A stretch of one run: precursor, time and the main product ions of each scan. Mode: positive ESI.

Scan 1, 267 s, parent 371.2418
120.977 10
138.990 12
177.109 13
222.761 13
246.923 15
247.937 21
252.930 10
287.939 11
303.006 10
333.787 15
342.091 12
358.007 9
360.013 18
371.239 100

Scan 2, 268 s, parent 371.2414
83.085 39
120.979 41
135.117 36
212.913 40
247.933 100
301.852 67
311.947 37
313.946 43
318.673 37
331.944 48
347.999 83
349.003 37
349.190 41
369.350 39

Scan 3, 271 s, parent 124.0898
83.059 100
108.067 31
120.977 31

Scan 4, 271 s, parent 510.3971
104.106 34
124.998 11
142.028 14
184.073 12
258.969 12
263.071 10
322.936 11
333.209 10
357.950 12
375.018 9
382.992 10
428.897 12
487.553 11
510.394 100

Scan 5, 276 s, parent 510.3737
104.107 100
124.998 26
142.027 37
147.121 29
159.108 24
184.074 51
263.036 28
313.092 33
339.294 25
369.333 33
398.129 36
469.002 26
495.230 27
508.373 67

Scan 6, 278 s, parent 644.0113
138.065 5
145.064 4
271.172 5
274.030 6
286.992 6
380.418 6
401.136 5
412.956 5
437.904 6
492.025 5
515.066 5
595.673 8
640.998 11
644.007 100

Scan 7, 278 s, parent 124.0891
83.060 5
124.086 100

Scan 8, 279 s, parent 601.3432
80.057 9
89.062 7
98.983 9
133.087 17
155.009 8
335.074 7
341.306 100
342.266 11
342.309 20
356.732 8
358.131 9
565.306 21
583.340 21
584.318 14

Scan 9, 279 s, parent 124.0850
81.071 8
83.059 8
124.087 100

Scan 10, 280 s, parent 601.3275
89.059 6
124.082 7
155.016 12
246.108 6
261.104 6
263.036 7
292.967 6
339.285 9
341.301 100
342.307 21
343.316 11
581.345 10
583.323 25
584.315 6

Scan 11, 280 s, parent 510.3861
104.107 48
105.109 16
142.026 13
174.882 10
184.074 32
228.919 11
275.100 9
339.283 10
369.347 20
464.844 9
484.973 11
492.456 9
496.270 10
510.394 100

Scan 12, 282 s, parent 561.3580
104.108 13
117.090 8
136.931 9
193.033 10
248.986 7
321.029 7
325.108 7
353.002 7
377.259 9
387.977 7
493.005 8
518.955 7
559.360 8
561.361 100

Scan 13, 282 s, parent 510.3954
86.101 6
104.110 23
133.107 6
142.024 14
184.073 38
191.181 5
195.024 6
325.969 6
339.286 26
369.356 8
396.026 5
507.255 6
508.377 14
510.395 100

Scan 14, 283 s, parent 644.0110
95.085 6
275.006 7
282.015 6
286.991 10
308.167 7
339.289 6
353.014 7
371.973 6
376.047 7
575.236 6
578.126 7
599.067 7
602.019 7
644.014 100

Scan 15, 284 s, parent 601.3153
155.010 9
156.018 6
215.028 4
237.075 5
299.258 5
337.102 5
341.258 8
341.307 100
342.304 14
411.082 4
429.319 5
583.330 16
584.327 5
595.846 5

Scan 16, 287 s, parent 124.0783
83.045 76
84.960 100

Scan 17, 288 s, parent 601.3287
98.979 6
155.009 10
167.145 5
267.273 9
299.252 10
313.271 7
335.071 10
341.307 100
342.308 17
504.330 5
565.320 7
583.324 15
584.328 6
598.822 5

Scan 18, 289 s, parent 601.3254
155.008 13
167.905 5
325.062 4
335.070 5
341.303 100
342.308 21
343.317 8
461.040 4
544.286 5
562.014 5
565.294 5
566.324 4
583.326 9

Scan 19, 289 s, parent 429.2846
101.071 7
176.994 8
239.098 9
244.039 7
245.909 7
267.110 9
307.131 8
327.757 8
364.038 7
364.842 7
375.102 8
381.964 8
392.703 7
429.279 100

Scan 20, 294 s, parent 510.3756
81.069 30
104.105 45
142.023 31
166.066 36
184.067 100
185.073 31
199.088 29
247.053 29
338.098 30
339.316 36
341.307 39
507.260 43
508.282 36
508.374 48

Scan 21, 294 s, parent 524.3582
86.096 39
104.105 42
124.999 18
134.014 20
183.973 23
184.073 100
188.977 21
337.110 41
350.113 21
383.233 18
466.042 33
502.749 19
522.285 20
522.340 23

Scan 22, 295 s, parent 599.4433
98.985 8
109.107 6
117.090 11
155.010 25
175.126 7
267.273 11
317.056 8
335.011 8
335.079 8
341.303 100
342.309 15
565.314 8
573.296 6
583.330 12

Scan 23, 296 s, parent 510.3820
86.095 23
86.952 16
104.087 16
104.106 100
105.109 17
124.998 56
136.110 16
142.027 44
144.028 15
167.034 15
184.074 52
339.293 35
369.357 20
429.131 16

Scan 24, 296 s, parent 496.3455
104.109 30
108.987 8
133.072 9
184.073 48
300.287 9
395.004 10
412.142 8
417.192 9
425.068 9
443.033 11
478.316 10
494.287 11
494.361 34
496.340 100

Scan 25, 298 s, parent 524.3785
88.039 8
104.099 8
156.015 10
184.075 100
333.913 9
353.305 15
367.059 7
427.182 8
438.320 8
442.086 7
445.095 9
458.165 11
467.088 8
518.100 8

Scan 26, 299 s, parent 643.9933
195.101 73
220.037 100
398.036 64
436.692 58
465.237 71
497.086 71
527.603 62
543.985 55
551.753 58
564.328 55
566.593 56
580.016 55
584.227 65
642.362 71

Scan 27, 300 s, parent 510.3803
75.046 12
104.107 100
105.106 17
125.002 18
142.025 37
184.073 24
210.958 10
339.289 19
340.297 10
367.329 26
369.344 12
370.344 11
496.205 10
508.375 9

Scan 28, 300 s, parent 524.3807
86.092 15
104.106 25
123.037 10
142.026 10
184.072 100
186.094 16
205.017 11
212.826 11
270.102 10
341.304 26
342.079 10
366.056 10
379.983 11
471.246 10

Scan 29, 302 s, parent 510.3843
86.086 11
104.107 100
142.025 70
167.046 10
173.120 10
184.076 54
185.072 19
212.044 13
249.081 16
308.128 9
339.282 12
369.341 20
507.272 11
508.385 17

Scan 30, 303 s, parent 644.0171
133.084 5
274.065 17
286.976 5
304.996 5
410.037 5
465.230 8
478.223 7
516.892 5
541.273 5
542.305 5
600.989 6
604.558 6
641.295 6
644.013 100

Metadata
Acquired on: impact
Study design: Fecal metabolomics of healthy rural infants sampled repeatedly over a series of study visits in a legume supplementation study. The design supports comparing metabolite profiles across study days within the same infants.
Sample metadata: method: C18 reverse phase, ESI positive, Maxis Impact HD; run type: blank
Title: Malawi Legume Study
